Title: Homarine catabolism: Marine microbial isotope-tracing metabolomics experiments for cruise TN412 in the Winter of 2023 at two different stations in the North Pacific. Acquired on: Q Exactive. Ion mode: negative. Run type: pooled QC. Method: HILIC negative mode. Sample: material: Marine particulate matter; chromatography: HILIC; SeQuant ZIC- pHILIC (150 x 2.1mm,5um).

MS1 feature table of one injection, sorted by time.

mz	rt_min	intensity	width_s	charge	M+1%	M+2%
162.078	14.59	5.7e4	20	-	-	-
238.949	14.59	4.8e4	6	-	-	-
82.029	14.61	4.2e5	78	-	-	-
61.017	14.61	3.2e5	6	-	-	-
65.997	14.61	2.6e5	22	-	-	-
86.024	14.61	2.1e5	76	-	-	-
76.987	14.61	1.8e5	4	-	-	-
73.016	14.61	4.9e4	7	-	-	-
75.993	14.62	4.1e5	221	-	-	-
116.939	14.62	7.1e4	10	-	-	-
72.008	14.62	4.2e4	40	-	-	-
174.940	14.64	7.4e4	125	-	-	-
148.961	14.67	3.2e5	203	-	-	-
94.963	14.67	4.8e4	45	-	-	-
207.953	14.70	5.6e4	50	-	-	-
143.035	14.70	5.4e4	33	-	-	-
95.024	14.73	2.4e5	76	-	-	-
91.021	14.73	1.5e5	89	-	-	-
157.123	14.73	9.3e4	9	-	-	-
146.054	14.75	4.9e4	15	-	-	-
204.089	14.78	4.7e4	41	-	-	-
116.928	14.82	1.8e5	21	-	-	-
82.040	14.84	3.7e5	84	-	-	-
163.062	14.84	3.3e5	76	-	-	-
133.984	14.84	2.1e5	132	-	-	-
175.062	14.84	1.9e5	38	-	-	-
108.019	14.84	1.8e5	20	-	-	-
99.019	14.84	1.4e5	9	-	-	-
121.040	14.84	1.4e5	13	-	-	-
119.024	14.84	1.2e5	17	-	-	-
160.051	14.84	1.0e5	33	-	-	-
133.059	14.84	7.8e4	19	-	-	-
119.060	14.84	7.5e4	35	-	-	-
113.035	14.84	7.2e4	9	-	-	-
120.019	14.84	6.4e4	36	-	-	-
135.030	14.84	5.8e4	9	-	-	-
176.082	14.84	5.1e4	38	-	-	-
151.051	14.84	5.1e4	32	-	-	-
105.045	14.85	4.4e5	78	-	-	-
120.056	14.85	4.0e5	47	-	-	-
122.035	14.85	3.1e5	13	-	-	-
116.024	14.85	1.8e5	6	-	-	-
89.013	14.85	1.3e5	13	-	-	-
189.078	14.85	1.3e5	77	-	-	-
137.035	14.85	1.3e5	11	-	-	-
96.056	14.85	1.2e5	41	-	-	-
173.046	14.85	1.1e5	14	-	-	-
133.040	14.85	8.9e4	15	-	-	-
184.062	14.85	8.5e4	6	-	-	-
92.032	14.85	6.6e4	45	-	-	-
196.062	14.85	6.1e4	29	-	-	-
117.020	14.85	5.8e4	19	-	-	-
179.057	14.85	5.7e4	10	-	-	-
168.981	14.85	5.3e4	12	-	-	-
241.923	14.85	5.3e4	12	-	-	-
220.944	14.85	4.8e4	45	-	-	-
223.046	14.85	4.5e4	8	-	-	-
159.030	14.85	4.4e4	11	-	-	-
188.094	14.85	4.4e4	10	-	-	-
100.039	14.87	6.2e4	24	-	-	-
311.897	14.89	5.5e4	8	-	-	-
81.045	14.90	3.4e5	83	-	-	-
94.040	14.90	4.6e4	26	-	-	-
176.932	14.95	9.1e4	4	-	-	-
89.013	14.96	9.5e4	4	-	-	-
115.075	14.98	1.9e5	108	-	-	-
90.009	15.05	3.9e5	7	-	-	-
226.900	15.07	3.2e5	9	-	-	-
123.761	15.07	3.1e5	6	-	-	-
61.115	15.11	2.4e5	16	-	-	-
95.951	15.13	3.4e5	6	-	-	-
81.952	15.19	4.2e5	17	-	-	-
96.888	15.19	3.4e5	5	-	-	-
87.044	15.20	2.8e5	277	-	-	-
76.969	15.30	1.5e5	37	-	-	-
124.051	15.31	3.1e5	13	-	-	-
97.010	15.31	2.3e5	7	-	-	-
134.035	15.33	3.6e5	26	-	-	-
189.078	15.33	2.7e5	6	-	-	-
93.033	15.33	2.5e5	15	-	-	-
89.013	15.33	2.3e5	4	-	-	-
175.062	15.34	3.9e5	4	-	-	-
249.977	15.34	2.3e5	12	-	-	-
214.080	15.34	1.7e5	16	-	-	-
434.814	15.36	1.8e5	7	-	-	-
138.937	15.40	3.8e5	8	-	-	-
157.123	15.40	1.3e5	12	-	-	-
135.944	15.42	1.8e5	26	-	-	-
149.046	15.43	1.6e5	10	-	-	-
166.061	15.43	1.2e5	5	-	-	-
121.028	15.45	9.9e4	39	-	-	-
434.800	15.45	9.0e4	7	-	-	-
63.999	15.45	7.4e4	8	-	-	-
88.987	15.47	4.1e5	5	-	-	-
210.908	15.48	7.4e4	32	-	-	-
326.848	15.48	5.9e4	5	-	-	-
61.004	15.50	1.2e5	7	-	-	-
226.901	15.50	4.7e4	7	-	-	-
128.967	15.53	1.4e5	14	-	-	-
196.928	15.53	5.8e4	19	-	-	-
